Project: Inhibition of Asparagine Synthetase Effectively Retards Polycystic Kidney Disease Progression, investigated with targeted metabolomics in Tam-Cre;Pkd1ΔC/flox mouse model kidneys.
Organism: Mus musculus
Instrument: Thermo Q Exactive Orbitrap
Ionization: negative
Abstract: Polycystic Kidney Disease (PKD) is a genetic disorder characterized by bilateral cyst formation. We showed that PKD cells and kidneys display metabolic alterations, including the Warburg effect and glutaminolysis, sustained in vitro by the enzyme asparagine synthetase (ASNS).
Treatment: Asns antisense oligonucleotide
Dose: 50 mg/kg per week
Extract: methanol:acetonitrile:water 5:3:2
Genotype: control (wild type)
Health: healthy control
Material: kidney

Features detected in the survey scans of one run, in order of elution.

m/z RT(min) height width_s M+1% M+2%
617.482 3.75 1.4e5 4 - -
419.320 3.75 1.3e5 2 - -
273.134 3.75 1.3e5 4 - -
189.077 3.75 1.3e5 3 - -
229.072 3.75 1.2e5 2 - -
213.077 3.75 1.2e5 4 - -
193.028 3.75 1.2e5 2 - -
259.082 3.75 1.1e5 3 - -
315.145 3.75 1.1e5 3 - -
289.129 3.75 1.0e5 3 - -
227.093 3.75 1.0e5 4 - -
175.933 3.75 9.6e4 1 - -
217.108 3.75 9.6e4 3 - -
289.093 3.75 9.4e4 3 - -
271.119 3.75 9.2e4 3 - -
247.082 3.75 9.0e4 3 - -
87.463 3.75 8.6e4 1 - -
85.030 3.75 8.6e4 2 - -
865.452 3.75 7.9e4 2 - -
315.181 3.75 7.6e4 4 - -
478.294 3.75 7.5e4 4 - -
597.368 3.75 7.5e4 3 - -
303.145 3.75 7.5e4 3 - -
159.103 3.75 7.2e4 3 - -
285.098 3.75 6.9e4 2 - -
156.001 3.75 6.4e4 2 - -
160.062 3.75 6.2e4 2 - -
834.529 3.75 7.9e5 2 52 20
760.492 3.75 6.0e5 2 55 -
239.060 3.75 5.8e5 3 8 9
145.051 3.75 4.9e5 3 - -
746.513 3.75 4.7e5 2 - -
75.009 3.75 3.3e5 2 - -
138.971 3.75 3.0e5 4 - -
806.498 3.75 2.7e5 1 43 -
885.550 3.75 2.6e5 2 55 -
701.594 3.75 2.2e5 3 64 -
926.522 3.75 1.9e5 4 55 36
898.490 3.75 1.7e5 2 - -
838.433 3.75 1.7e5 2 - -
772.529 3.75 1.7e5 2 - -
808.513 3.75 1.6e5 2 58 -
792.576 3.75 1.6e5 2 56 -
474.388 3.75 1.5e5 3 - -
792.532 3.75 1.4e5 2 73 -
750.545 3.75 1.4e5 3 58 -
287.114 3.75 1.3e5 3 - -
124.007 3.75 1.3e5 1 - -
742.539 3.75 1.2e5 2 - -
116.035 3.75 1.2e5 2 - -
185.082 3.75 1.2e5 3 - -
168.034 3.75 1.2e5 2 - -
770.513 3.75 1.2e5 2 55 -
127.040 3.75 1.1e5 3 - -
90.059 3.75 1.0e5 1 - -
82.057 3.75 9.8e4 2 - -
201.040 3.75 9.8e4 5 - -
832.512 3.75 9.4e4 1 - -
227.202 3.75 9.4e4 5 - -
760.513 3.75 8.6e4 3 - -
171.048 3.75 8.5e4 5 - -
563.417 3.75 8.1e4 1 - -
451.291 3.75 8.1e4 2 - -
257.139 3.75 7.8e4 3 - -
345.155 3.75 7.5e4 3 - -
97.328 3.75 7.5e4 4 - -
500.278 3.75 7.4e4 4 - -
776.560 3.75 7.2e4 2 - -
84.948 3.75 7.0e4 2 - -
136.893 3.75 6.9e4 1 - -
858.622 3.75 6.6e4 2 - -
389.330 3.75 6.2e4 2 - -
842.592 3.76 7.5e5 2 47 -
854.592 3.76 7.2e5 2 52 23
826.560 3.76 6.3e5 2 54 -
377.290 3.76 4.4e5 3 - -
864.575 3.76 4.2e5 2 39 -
828.576 3.76 4.2e5 2 47 -
892.608 3.76 4.0e5 2 56 24
173.082 3.76 2.4e5 4 - -
852.576 3.76 2.2e5 2 59 -
223.028 3.76 2.1e5 3 - -
313.079 3.76 2.1e5 3 - -
820.564 3.76 2.0e5 2 56 -
794.549 3.76 2.0e5 2 50 24
850.561 3.76 1.9e5 2 53 -
687.579 3.76 1.8e5 3 - -
165.041 3.76 1.8e5 3 - -
134.047 3.76 1.6e5 5 - -
814.561 3.76 1.4e5 2 41 -
383.317 3.76 1.3e5 1 - -
306.196 3.76 1.2e5 3 - -
547.422 3.76 8.4e4 3 - -
890.591 3.76 8.2e4 2 - -
871.691 3.76 8.1e4 1 - -
93.846 3.76 7.0e4 2 - -
450.297 3.76 6.2e4 4 - -
866.592 3.76 3.7e5 2 55 -
878.592 3.76 2.6e5 2 48 -
761.581 3.76 2.6e5 5 51 13
747.566 3.76 1.3e5 4 42 -
778.560 3.76 8.8e4 2 49 -
877.216 3.76 8.7e4 3 - -
450.359 3.76 8.1e4 1 - -
576.331 3.76 7.1e4 1 - -
80.917 3.77 4.5e5 7 - -
347.003 3.78 1.7e5 2 - -
153.869 3.78 1.5e5 2 - -
582.378 3.78 1.4e5 4 30 -
155.866 3.78 1.1e5 2 - -
161.935 3.78 6.3e4 2 - -
160.936 3.78 6.3e5 2 - -
125.900 3.78 7.2e4 6 - -
127.001 3.78 7.8e5 2 - -
602.347 3.78 6.4e5 1 36 -
588.331 3.78 3.0e5 1 37 -
234.976 3.78 2.2e5 2 - -
144.923 3.78 1.4e5 3 - -
156.991 3.78 1.3e5 4 - -
236.971 3.78 1.0e5 1 - -
201.113 3.78 9.2e4 5 - -
235.974 3.78 8.4e4 1 - -
217.003 3.78 7.6e4 1 - -
162.931 3.79 2.3e5 1 - -
157.087 3.79 1.4e5 6 - -
173.118 3.79 6.7e4 2 - -
626.346 3.79 5.3e5 2 29 -
171.103 3.79 2.7e5 5 10 -
612.331 3.79 2.2e5 1 36 -
238.912 3.79 2.2e5 2 - -
123.902 3.79 1.8e5 9 - -
568.362 3.79 1.5e5 4 32 -
343.995 3.79 1.3e5 2 - -
429.213 3.79 8.9e4 2 26 -
243.160 3.79 6.5e4 2 - -
278.870 3.80 7.3e5 1 - -
122.970 3.80 4.9e5 1 - -
118.924 3.80 4.8e5 1 - -
416.814 3.80 2.9e5 1 28 -
242.176 3.80 1.9e5 1 - -
240.908 3.80 1.7e5 2 - -
201.893 3.80 1.6e5 1 - -
180.941 3.80 1.6e5 1 - -
436.821 3.80 1.6e5 1 - -
119.035 3.80 1.5e5 15 - -
279.870 3.80 1.3e5 1 - -
185.118 3.80 1.1e5 1 - -
318.885 3.80 1.0e5 1 - -
526.315 3.80 7.5e4 1 - -
239.912 3.80 7.4e4 2 - -
96.960 3.80 4.9e5 2 - -
356.848 3.80 4.8e5 2 26 45
277.874 3.80 4.6e5 2 - -
178.945 3.80 1.5e5 2 - -
295.130 3.80 1.4e5 5 - -
176.949 3.80 1.3e5 2 - -
484.365 3.80 1.1e5 3 - -
554.346 3.80 9.1e4 4 34 -
156.997 3.80 8.3e4 2 - -
395.055 3.80 7.9e4 4 - -
258.918 3.80 7.2e4 1 - -
292.899 3.80 7.1e4 2 - -
290.903 3.80 6.7e4 2 - -
301.907 3.80 6.6e4 1 - -
144.977 3.80 6.6e4 2 - -
98.972 3.81 4.8e5 2 - -
354.852 3.81 4.3e5 1 25 -
191.020 3.81 3.4e5 5 - -
199.897 3.81 2.6e5 2 - -
88.988 3.81 2.0e5 4 - -
281.249 3.81 1.7e5 4 24 -
213.150 3.81 1.4e5 1 - -
96.976 3.81 1.1e5 3 - -
133.014 3.81 1.0e5 4 - -
236.916 3.81 9.2e4 1 - -
575.104 3.81 9.0e4 2 - -
478.294 3.81 5.0e5 2 22 -
316.890 3.81 1.9e5 18 25 -
197.901 3.81 1.9e5 2 - -
352.856 3.81 1.1e5 3 34 -
204.904 3.81 8.8e4 3 - -
592.326 3.81 8.6e4 1 - -
143.108 3.81 8.1e4 3 - -
202.903 3.81 6.2e4 2 - -
162.893 3.82 3.9e5 8 - -
240.871 3.82 2.5e5 18 - -
630.341 3.82 6.2e4 1 - -
157.123 3.82 3.7e5 2 9 -
160.893 3.82 2.8e5 25 - -
159.894 3.82 2.5e5 11 - -
156.895 3.82 2.2e5 12 - -
238.870 3.82 1.7e5 18 - -
164.896 3.82 1.6e5 25 - -
161.894 3.82 1.5e5 27 - -
158.893 3.82 1.4e5 24 - -
242.873 3.82 1.0e5 18 - -
236.870 3.82 9.4e4 18 - -
594.341 3.83 4.0e5 1 31 -
274.879 3.83 2.6e5 3 - -
279.233 3.83 1.8e5 3 23 -
